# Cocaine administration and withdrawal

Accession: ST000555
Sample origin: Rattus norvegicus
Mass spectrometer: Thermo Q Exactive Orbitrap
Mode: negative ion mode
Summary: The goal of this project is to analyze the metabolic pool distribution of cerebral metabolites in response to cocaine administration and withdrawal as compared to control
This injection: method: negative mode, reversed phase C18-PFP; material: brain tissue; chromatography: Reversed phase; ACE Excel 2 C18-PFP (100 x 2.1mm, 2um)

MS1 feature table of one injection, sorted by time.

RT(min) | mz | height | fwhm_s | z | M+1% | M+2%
0.67 | 103.0 | 1.5e4 | 3 | - | - | -
0.67 | 852.8 | 1.4e4 | 3 | - | - | -
0.67 | 159.1 | 1.4e4 | 7 | - | - | -
0.67 | 383.9 | 1.4e4 | 3 | - | - | -
0.67 | 239.1 | 1.4e4 | 2 | - | - | -
0.67 | 757.5 | 1.3e4 | 2 | - | - | -
0.67 | 864.8 | 1.3e4 | 5 | - | - | -
0.68 | 222.1 | 4.5e4 | 2 | - | - | -
0.68 | 269.0 | 2.9e4 | 3 | - | - | -
0.68 | 396.1 | 2.4e4 | 3 | - | - | -
0.68 | 780.9 | 2.3e4 | 3 | - | - | -
0.68 | 250.1 | 2.3e4 | 5 | - | - | -
0.68 | 527.7 | 2.3e4 | 4 | - | - | -
0.68 | 480.2 | 2.3e4 | 4 | - | - | -
0.68 | 175.1 | 2.2e4 | 2 | - | - | -
0.68 | 151.1 | 2.0e4 | 2 | - | - | -
0.68 | 219.0 | 2.0e4 | 5 | - | - | -
0.68 | 602.9 | 1.9e4 | 3 | - | - | -
0.68 | 879.6 | 1.8e4 | 2 | - | - | -
0.68 | 362.2 | 1.8e4 | 5 | - | - | -
0.68 | 586.0 | 1.7e4 | 5 | - | - | -
0.68 | 964.8 | 1.6e4 | 2 | - | - | -
0.68 | 889.7 | 1.6e4 | 7 | - | - | -
0.68 | 820.7 | 1.6e4 | 6 | - | - | -
0.68 | 724.0 | 1.5e4 | 5 | - | - | -
0.68 | 277.0 | 1.5e4 | 2 | - | - | -
0.68 | 426.0 | 1.4e4 | 3 | - | - | -
0.68 | 595.2 | 1.3e4 | 2 | - | - | -
0.68 | 349.9 | 3.3e4 | 4 | - | - | -
0.68 | 391.9 | 3.1e4 | 4 | - | - | -
0.68 | 343.1 | 3.1e4 | 2 | - | - | -
0.68 | 391.0 | 2.9e4 | 5 | - | - | -
0.68 | 448.9 | 2.8e4 | 5 | - | - | -
0.68 | 555.9 | 2.3e4 | 5 | - | - | -
0.68 | 732.8 | 2.1e4 | 4 | - | - | -
0.68 | 587.9 | 2.1e4 | 4 | - | - | -
0.68 | 274.1 | 2.1e4 | 4 | - | - | -
0.68 | 818.9 | 1.9e4 | 5 | - | - | -
0.68 | 761.1 | 1.5e4 | 2 | - | - | -
0.68 | 257.1 | 1.4e4 | 1 | - | - | -
